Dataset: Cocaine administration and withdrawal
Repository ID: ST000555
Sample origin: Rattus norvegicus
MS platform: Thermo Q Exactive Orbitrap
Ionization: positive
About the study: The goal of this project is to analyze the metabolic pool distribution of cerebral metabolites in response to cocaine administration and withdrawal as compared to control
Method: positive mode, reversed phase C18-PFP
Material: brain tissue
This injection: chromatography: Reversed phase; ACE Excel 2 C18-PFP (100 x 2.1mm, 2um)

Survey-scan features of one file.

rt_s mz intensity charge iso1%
161 234.0 3.1e4 - -
161 345.8 2.8e4 - -
162 347.9 1.2e5 1 34
162 154.2 1.1e5 - -
162 367.9 1.0e5 - -
162 330.9 5.8e4 - -
162 230.4 5.0e4 - -
162 257.9 3.9e4 - -
162 231.2 8.2e4 - -
162 349.8 7.3e4 - -
162 288.2 5.9e4 - -
162 259.9 5.9e4 - -
162 512.0 4.3e4 - -
162 466.6 4.3e4 - -
162 559.2 3.2e4 - -
162 289.2 2.7e4 - -
162 931.5 1.1e5 1 26
162 724.2 6.4e4 - -
162 368.8 4.4e4 - -
162 722.5 3.3e4 - -
162 529.9 3.0e4 - -
162 768.2 2.9e4 - -
163 777.9 5.3e4 - -
163 723.7 4.1e4 - -
163 704.4 3.3e4 - -
163 720.2 4.8e4 1 56
163 591.9 3.7e4 - -
163 712.4 3.4e4 - -
163 705.3 3.3e4 1 50
163 529.2 3.0e4 - -
163 697.4 2.8e4 - -
164 95.4 8.9e4 - -
164 555.0 6.2e4 - -
164 527.1 5.4e4 - -
164 152.2 4.3e4 - -
164 502.4 4.3e4 - -
164 554.1 4.0e4 - -
164 407.2 3.6e4 - -
164 714.8 3.4e4 1 63
164 737.0 3.0e4 - -
164 888.4 2.9e4 1 59
164 947.3 2.8e4 - -
164 907.0 2.7e4 - -
164 438.1 1.3e5 - -
164 865.6 7.0e4 1 60
164 457.3 5.8e4 1 26
164 671.9 5.3e4 - -
164 662.8 4.5e4 - -
164 836.7 4.4e4 - -
164 434.8 3.9e4 - -
164 690.7 3.8e4 - -
164 709.6 3.8e4 - -
164 658.5 3.7e4 - -
164 736.1 3.1e4 - -
164 661.9 3.0e4 - -
164 845.9 2.9e4 - -
164 667.4 2.7e4 - -
164 677.1 1.2e5 - -
164 672.4 6.4e4 - -
164 662.3 5.8e4 - -
164 691.9 3.9e4 - -
164 837.1 3.8e4 - -
164 730.7 3.6e4 1 43
165 669.3 6.0e4 - -
165 677.8 5.4e4 - -
165 717.5 3.5e4 - -
165 902.4 3.5e4 - -
165 618.5 1.0e5 - -
165 373.2 8.9e4 - -
165 815.1 5.6e4 - -
165 824.1 5.0e4 - -
165 334.2 3.1e4 - -
165 703.8 2.9e4 - -
165 518.2 2.8e4 1 50
166 238.1 1.2e5 1 23
166 840.9 7.6e4 1 30
166 660.2 7.4e4 - -
166 531.2 5.1e4 - -
166 618.1 4.9e4 - -
166 240.2 4.8e4 - -
166 179.3 3.5e4 - -
166 716.7 3.3e4 - -
166 719.9 3.2e4 - -
166 815.8 3.2e4 - -
166 536.9 3.0e4 - -
166 178.1 8.9e4 - -
166 161.0 8.4e4 - -
166 165.2 4.8e4 - -
166 561.6 3.5e4 - -
166 657.3 6.4e4 - -
166 632.5 5.1e4 - -
166 162.0 3.9e4 - -
166 538.2 3.9e4 - -
166 595.7 2.9e4 - -
167 536.1 8.7e4 - -
167 248.1 5.7e4 - -
167 742.6 4.9e4 1 54
167 451.1 4.5e4 - -
167 790.3 4.2e4 - -
167 755.8 3.7e4 - -
167 619.4 3.2e4 1 53
167 612.9 1.2e5 - -
167 816.9 8.2e4 - -
167 985.9 8.0e4 1 35
168 656.1 1.2e5 - -
168 522.1 9.7e4 1 23
168 751.1 9.3e4 - -
168 664.9 6.6e4 - -
168 493.5 5.8e4 - -
168 340.3 5.2e4 1 34
168 545.9 5.1e4 - -
168 371.2 5.0e4 - -
168 393.3 3.5e4 - -
168 873.6 3.0e4 - -
168 148.2 2.8e4 - -
168 780.2 2.8e4 - -
168 727.4 7.6e4 1 48
168 733.2 5.6e4 - -
168 524.1 4.4e4 - -
168 761.9 3.4e4 1 62
168 554.5 3.1e4 - -
168 113.2 3.0e4 - -
168 430.2 3.0e4 - -
168 339.2 2.8e4 - -
168 440.6 8.5e4 - -
168 574.5 7.5e4 1 45
168 896.9 6.4e4 1 33
168 830.9 5.6e4 1 42
168 648.0 4.8e4 - -
168 597.2 4.8e4 - -
168 454.3 4.6e4 1 41
168 981.0 4.5e4 - -
168 486.4 4.4e4 - -
168 882.1 4.4e4 - -
168 206.2 4.4e4 - -
168 315.3 4.2e4 - -
168 718.0 4.2e4 - -
168 768.4 4.1e4 1 60
168 332.1 3.3e4 - -
168 700.9 3.2e4 - -
168 211.0 3.1e4 - -
168 812.8 2.8e4 - -
169 605.4 7.5e4 - -
169 693.3 7.5e4 - -
169 556.4 6.1e4 - -
169 206.9 5.8e4 - -
169 980.4 3.8e4 - -
169 494.2 3.2e4 - -
169 852.3 1.2e5 - -
169 808.1 7.4e4 - -
169 532.5 7.1e4 1 20
169 610.3 6.8e4 - -
169 733.7 5.4e4 - -
169 759.7 3.9e4 - -
169 741.7 3.9e4 - -
169 840.3 3.1e4 - -
169 276.2 3.0e4 - -
170 271.1 5.3e4 1 27
170 609.9 4.8e4 - -
170 710.3 3.9e4 - -
170 333.2 3.4e4 - -
170 399.2 9.3e4 1 25
170 475.9 7.8e4 1 43
170 568.7 6.2e4 - -
170 637.9 5.7e4 1 52
170 806.1 5.2e4 - -
170 538.3 4.4e4 1 50
170 660.6 3.4e4 - -
170 447.3 3.2e4 - -
170 803.7 3.2e4 - -
170 792.5 2.7e4 - -
170 752.0 7.3e4 - -
170 797.2 6.4e4 - -
170 717.4 5.8e4 - -
170 638.3 5.2e4 - -
170 661.0 4.5e4 - -
170 484.7 2.9e4 - -
171 846.1 8.4e4 - -
171 860.5 8.3e4 1 44
171 594.2 6.2e4 - -
171 635.7 5.0e4 - -
171 829.8 5.0e4 - -
171 835.7 3.9e4 - -
171 900.4 3.5e4 - -
171 646.9 3.3e4 - -
171 622.2 3.0e4 1 48
171 697.3 3.0e4 - -
171 881.1 2.8e4 - -
171 699.7 2.7e4 - -
171 508.2 8.2e4 - -
171 860.8 6.3e4 1 58
171 829.3 4.5e4 - -
171 861.4 4.4e4 - -
171 541.0 4.4e4 - -
171 721.0 4.3e4 1 37
171 538.7 3.8e4 - -
171 657.9 3.7e4 - -
171 997.1 3.4e4 - -
171 694.3 3.2e4 - -
171 606.4 3.2e4 - -
171 241.2 3.2e4 - -
171 219.1 3.1e4 - -
171 843.0 2.9e4 - -
171 494.8 2.7e4 - -
172 728.7 8.9e4 - -
172 822.3 8.4e4 1 38
172 658.4 8.2e4 - -
172 445.2 7.4e4 1 37
172 201.1 7.4e4 - -
172 890.1 5.2e4 - -
172 623.7 5.1e4 - -
172 636.4 4.9e4 - -
172 611.4 3.8e4 - -
172 646.3 3.7e4 - -
172 871.4 3.2e4 - -
172 520.4 3.0e4 - -
172 846.7 2.9e4 - -
172 621.0 2.8e4 - -
172 505.9 9.0e4 - -
172 314.2 8.3e4 - -
172 760.4 7.9e4 1 61
172 889.7 6.6e4 1 77
172 437.8 5.6e4 - -
172 405.3 4.9e4 - -
172 456.8 4.9e4 - -
172 651.5 4.8e4 - -
172 806.9 4.2e4 - -
172 570.2 3.9e4 - -
172 330.0 3.4e4 - -
172 595.2 3.4e4 - -
172 560.5 3.4e4 - -
172 999.6 3.3e4 - -
172 997.6 3.3e4 - -
172 628.8 3.1e4 - -
172 681.3 3.0e4 - -
172 809.3 2.8e4 - -
172 669.8 8.9e4 - -
172 529.1 6.4e4 - -
172 768.4 4.0e4 - -
172 645.9 4.0e4 - -
172 534.7 3.6e4 - -
172 696.0 3.0e4 - -
172 602.1 2.9e4 - -
172 661.5 2.7e4 - -
173 655.9 5.4e4 - -
173 617.3 4.9e4 - -
173 663.2 4.3e4 - -
173 807.3 4.0e4 - -
173 650.4 3.0e4 - -
173 793.5 1.2e5 - -
173 373.1 8.6e4 - -
173 513.6 5.4e4 - -
173 82.9 4.3e4 - -
173 821.6 4.0e4 - -
173 852.9 3.7e4 - -
173 678.0 3.5e4 - -
173 977.5 2.8e4 - -
174 486.6 1.3e5 - -
174 935.9 6.3e4 1 49
174 488.0 5.9e4 - -
174 616.9 4.8e4 - -
174 276.0 4.4e4 - -
174 775.9 3.6e4 - -
174 411.8 3.3e4 - -
174 908.4 3.2e4 - -
174 950.3 3.2e4 - -
174 749.7 3.1e4 - -
174 695.0 3.0e4 - -
174 987.4 2.9e4 - -
174 375.2 1.2e5 - -
174 490.7 8.9e4 - -
174 876.6 6.5e4 - -
174 831.6 5.7e4 - -
174 376.2 5.2e4 - -
174 665.9 4.9e4 - -
174 275.0 4.7e4 - -
174 277.5 4.2e4 - -
174 865.1 3.9e4 - -
174 848.9 3.9e4 - -
174 439.9 1.2e5 - -
174 440.8 1.1e5 - -
174 819.8 1.0e5 1 44
174 441.8 1.0e5 1 38
174 900.6 9.6e4 1 41
174 755.5 9.3e4 1 31
174 866.0 9.2e4 1 59
174 727.0 8.0e4 1 51
174 438.8 7.9e4 - -
174 540.8 7.0e4 1 29
174 561.4 5.2e4 - -
174 567.7 4.7e4 - -
174 965.9 4.5e4 - -
174 834.2 3.6e4 - -
174 953.5 3.6e4 1 57
174 990.4 2.8e4 - -
175 513.9 1.3e5 1 14
175 855.3 1.1e5 1 30
175 195.2 1.0e5 - -
175 567.1 9.3e4 - -
175 755.8 6.9e4 1 33
175 817.5 6.2e4 - -
175 676.6 5.4e4 - -
175 892.7 4.9e4 - -
175 739.6 3.9e4 - -
175 891.7 3.7e4 - -
175 453.9 3.6e4 - -
175 715.1 3.4e4 - -
175 656.4 3.4e4 - -
175 552.1 2.9e4 - -
175 142.2 8.8e4 - -
175 748.1 6.9e4 - -
175 546.3 6.7e4 - -
175 864.0 6.6e4 - -
175 236.1 6.1e4 - -
175 690.2 4.8e4 - -
175 212.9 4.7e4 - -
175 923.6 3.8e4 1 81
175 656.9 3.8e4 - -
175 214.0 3.8e4 - -
176 701.8 1.2e5 - -
176 705.3 6.7e4 - -
176 648.9 6.2e4 - -
176 740.5 5.7e4 - -
176 749.3 5.4e4 - -
176 752.6 5.0e4 1 62
176 184.2 4.4e4 - -
176 659.6 4.0e4 - -
176 845.4 3.3e4 1 83
176 779.3 3.0e4 - -
176 917.7 7.5e4 - -
176 706.0 5.5e4 1 52
176 747.7 5.5e4 - -
176 648.5 5.5e4 - -
176 713.6 4.4e4 - -
176 716.7 4.2e4 - -
176 608.1 3.4e4 - -
176 734.6 1.1e5 - -
176 638.2 9.6e4 - -
176 714.6 4.9e4 - -
176 733.4 4.8e4 - -
176 893.7 4.5e4 - -
176 663.5 4.5e4 - -
176 610.3 4.4e4 - -
176 879.4 4.4e4 - -
176 675.4 4.3e4 - -
176 437.4 4.3e4 - -
176 233.1 4.2e4 - -
176 718.6 3.9e4 - -
176 798.0 3.9e4 - -
176 491.2 3.8e4 - -
176 415.3 3.7e4 - -
176 902.7 3.6e4 - -
176 886.0 3.6e4 - -
176 671.7 3.5e4 - -
176 886.8 3.5e4 1 65
176 712.4 3.3e4 - -
176 830.2 3.2e4 - -
177 588.0 1.1e5 - -
177 816.4 7.2e4 - -
177 918.3 6.6e4 - -
177 733.0 6.5e4 - -
177 664.6 6.4e4 - -
177 210.0 6.1e4 - -
177 596.8 6.1e4 - -
177 995.0 6.0e4 - -
177 615.0 5.9e4 - -
177 800.7 5.5e4 1 61
177 783.7 5.4e4 1 76
177 759.1 5.4e4 - -
177 605.5 5.4e4 - -
177 601.9 4.3e4 1 55
177 810.3 4.2e4 - -
177 882.8 4.1e4 1 65
177 263.2 3.8e4 1 30
177 691.2 3.8e4 - -
177 722.1 3.6e4 - -
177 627.2 3.5e4 - -
177 707.5 3.4e4 - -
177 688.0 3.2e4 - -
177 885.3 3.1e4 - -
177 526.7 3.0e4 1 46
177 329.5 2.9e4 - -
177 814.1 6.2e4 1 56
177 808.5 5.4e4 - -
177 654.2 4.4e4 - -
177 666.2 4.1e4 1 55
177 689.2 3.9e4 - -
177 687.6 3.2e4 - -
177 867.8 2.9e4 - -
177 94.3 2.9e4 - -
177 575.9 2.9e4 - -
177 820.2 2.8e4 - -
177 644.3 2.8e4 - -
177 628.5 2.7e4 - -
178 598.9 1.2e5 - -
178 754.9 8.5e4 - -
178 715.0 4.9e4 - -
178 723.3 4.7e4 - -
178 869.2 4.0e4 1 58
178 566.4 3.7e4 - -
